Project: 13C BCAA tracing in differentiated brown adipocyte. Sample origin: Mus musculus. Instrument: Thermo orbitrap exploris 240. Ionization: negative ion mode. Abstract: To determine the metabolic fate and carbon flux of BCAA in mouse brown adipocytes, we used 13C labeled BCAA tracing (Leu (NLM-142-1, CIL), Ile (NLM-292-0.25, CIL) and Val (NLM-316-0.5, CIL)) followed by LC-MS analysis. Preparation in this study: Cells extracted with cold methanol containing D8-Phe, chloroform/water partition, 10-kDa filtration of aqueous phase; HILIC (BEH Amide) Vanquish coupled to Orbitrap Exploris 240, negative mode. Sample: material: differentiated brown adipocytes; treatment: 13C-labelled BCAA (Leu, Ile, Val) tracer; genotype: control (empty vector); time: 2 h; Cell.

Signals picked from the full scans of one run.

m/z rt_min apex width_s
188.991 1.59 7.3e4 10
140.986 1.61 1.0e6 44
202.088 1.61 3.3e5 16
188.960 1.61 2.9e5 18
368.012 1.61 2.4e5 10
101.061 1.61 1.5e5 22
149.959 1.61 9.9e4 17
462.886 1.61 7.5e4 24
145.965 1.62 7.4e5 10
203.074 1.62 6.4e5 12
379.914 1.62 2.8e5 14
316.921 1.62 2.8e5 44
383.908 1.62 2.3e5 11
418.120 1.62 1.5e5 13
347.971 1.62 1.4e5 18
335.992 1.62 1.2e5 17
349.968 1.62 9.8e4 12
118.005 1.62 7.1e4 21
288.157 1.63 5.8e5 13
406.883 1.63 4.2e5 17
261.138 1.63 3.7e5 15
321.989 1.63 3.5e5 8
202.069 1.63 3.5e5 11
384.901 1.63 2.5e5 14
274.933 1.63 2.3e5 19
616.828 1.63 2.1e5 16
179.038 1.63 1.9e5 7
163.040 1.63 1.8e5 11
112.004 1.63 1.8e5 15
363.999 1.63 1.5e5 10
248.080 1.63 1.0e5 10
86.000 1.63 9.7e4 32
316.962 1.63 7.7e4 9
404.894 1.63 7.6e4 12
190.943 1.65 7.2e5 10
84.009 1.65 1.9e5 10
188.938 1.65 1.9e5 11
188.965 1.65 1.7e5 17
365.996 1.65 1.4e5 6
294.978 1.65 1.4e5 15
419.113 1.65 1.2e5 10
202.055 1.65 1.2e5 10
340.952 1.65 9.7e4 7
286.186 1.65 9.5e4 11
545.936 1.65 9.1e4 15
171.996 1.65 7.9e4 5
384.934 1.65 7.8e4 5
203.023 1.65 7.2e4 10
417.117 1.66 5.2e5 13
255.975 1.66 3.9e5 7
366.015 1.66 3.3e5 10
612.833 1.66 1.6e5 15
188.970 1.66 1.3e5 17
384.007 1.66 1.2e5 17
419.867 1.66 1.1e5 16
379.994 1.66 9.9e4 15
346.225 1.66 9.3e4 7
122.000 1.66 8.8e4 62
458.851 1.66 8.3e4 18
329.002 1.66 7.0e4 14
120.060 1.68 4.1e5 10
351.999 1.68 3.5e5 8
120.055 1.68 3.3e5 5
382.010 1.68 1.4e5 18
503.841 1.68 1.0e5 10
632.802 1.68 9.9e4 10
221.067 1.68 9.7e4 9
190.955 1.69 1.0e6 3
120.059 1.69 8.0e5 10
353.996 1.69 2.7e5 9
323.010 1.69 2.2e5 5
325.007 1.69 1.4e5 4
338.909 1.69 1.2e5 17
364.983 1.69 1.1e5 16
296.976 1.69 1.1e5 15
298.105 1.69 9.8e4 16
298.991 1.69 9.8e4 18
169.027 1.69 9.5e4 8
327.005 1.69 9.0e4 6
203.963 1.69 8.7e4 6
97.004 1.69 6.9e4 77
137.987 1.71 1.4e5 18
204.924 1.71 9.9e4 22
167.997 1.71 7.9e4 6
501.844 1.71 7.2e4 12
113.024 1.72 4.1e5 5
286.929 1.72 2.7e5 26
274.949 1.72 2.1e5 48
370.993 1.72 1.9e5 11
198.017 1.72 1.5e5 9
273.955 1.72 1.4e5 26
356.009 1.72 9.3e4 5
354.954 1.72 9.1e4 9
193.072 1.74 6.0e5 8
225.037 1.74 1.4e5 11
212.075 1.74 7.1e4 12
157.014 1.74 7.0e4 10
149.046 1.75 3.6e5 5
122.973 1.75 1.3e5 4
352.957 1.75 1.1e5 9
